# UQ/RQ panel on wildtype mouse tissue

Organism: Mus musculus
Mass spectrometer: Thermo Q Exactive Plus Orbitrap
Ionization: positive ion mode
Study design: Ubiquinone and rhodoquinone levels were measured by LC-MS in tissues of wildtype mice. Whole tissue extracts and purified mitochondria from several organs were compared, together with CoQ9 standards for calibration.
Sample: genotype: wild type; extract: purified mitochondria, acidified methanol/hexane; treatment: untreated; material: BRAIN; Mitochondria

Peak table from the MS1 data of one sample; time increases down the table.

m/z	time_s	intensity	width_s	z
611.628	350	3.7e4	10	-
636.668	351	1.4e5	6	1
996.804	352	1.1e5	5	1
780.582	352	3.5e4	78	-
790.528	352	3.2e4	13	-
928.776	352	4.0e4	6	1
615.622	353	6.8e4	6	-
814.521	353	5.3e4	67	-
808.558	353	3.9e4	13	1
762.585	353	3.4e4	20	-
891.628	354	3.9e4	16	-
894.756	355	1.1e5	8	-
748.552	355	5.3e4	63	-
925.732	355	4.5e4	7	-
769.555	355	3.5e4	65	-
926.739	355	4.3e4	6	-
941.688	355	3.7e4	6	-
946.786	356	1.2e5	8	-
610.625	356	8.1e4	29	-
772.516	356	6.7e4	81	-
834.577	356	5.0e4	15	-
895.741	357	1.3e5	12	-
768.552	357	6.2e4	96	-
900.745	357	5.8e4	20	-
788.636	357	4.0e4	28	-
892.825	357	3.2e4	20	-
982.278	357	1.4e5	38	-
868.745	357	5.3e4	7	-
947.787	358	8.9e4	8	1
916.808	358	6.9e4	13	1
918.835	358	3.4e4	15	-
890.787	358	1.0e5	11	-
864.765	358	4.8e4	4	1
983.277	359	8.7e4	34	1
891.810	359	5.7e4	7	-
873.770	359	4.0e4	12	-
658.511	359	3.1e4	28	-
844.743	360	8.5e4	8	1
901.729	361	9.7e4	9	-
917.692	361	3.9e4	7	1
849.681	361	3.4e4	4	-
875.703	361	6.9e4	10	-
902.716	361	6.0e4	9	1
794.646	361	4.0e4	3	1
791.542	361	3.8e4	43	-
792.692	362	3.6e4	3	-
876.695	363	4.3e4	5	1
818.575	363	4.8e4	8	-
863.515	363	3.9e4	5	-
817.454	364	6.2e4	116	-
835.571	364	4.4e4	43	-
836.526	364	4.1e4	4	-
848.646	364	3.9e4	31	-
833.659	364	3.2e4	29	-
891.643	365	4.9e4	103	-
834.585	365	4.3e4	26	-
779.150	365	4.2e4	6	1
892.661	365	3.7e4	4	1
820.598	366	3.2e4	12	-
900.761	367	4.9e4	14	-
899.778	367	4.5e4	14	-
808.675	368	1.2e5	4	1
977.755	368	5.5e4	6	1
993.732	368	4.1e4	5	1
610.517	374	5.1e4	5	1
901.641	375	1.2e5	5	1
615.621	375	6.5e4	4	-
669.425	375	3.5e4	89	1
908.769	376	3.3e4	8	1
903.655	377	3.4e4	6	-
702.535	378	3.5e4	4	-
723.515	378	3.3e4	15	-
818.585	379	4.9e4	34	-
610.612	379	6.7e4	11	-
948.801	380	6.9e4	7	1
610.625	382	8.2e4	17	-
863.524	382	6.0e4	71	-
842.551	382	5.9e4	141	-
836.537	382	4.3e4	12	1
642.511	382	4.1e4	63	1
950.814	382	6.6e4	7	1
730.553	383	4.0e4	6	-
804.778	384	3.4e4	7	1
901.728	385	9.7e4	7	1
917.700	385	8.8e4	7	-
810.556	385	4.8e4	62	-
892.811	385	4.3e4	6	-
734.734	385	4.1e4	7	1
753.519	385	3.6e4	63	-
918.678	386	5.2e4	9	-
903.738	387	1.4e5	7	1
919.707	387	1.3e5	7	1
615.624	387	6.3e4	6	-
611.617	387	3.3e4	18	-
893.694	387	1.1e5	8	1
878.732	387	7.1e4	8	-
851.703	387	6.8e4	9	1
867.673	387	4.2e4	11	1
926.819	387	3.5e4	14	-
846.760	388	1.0e5	9	1
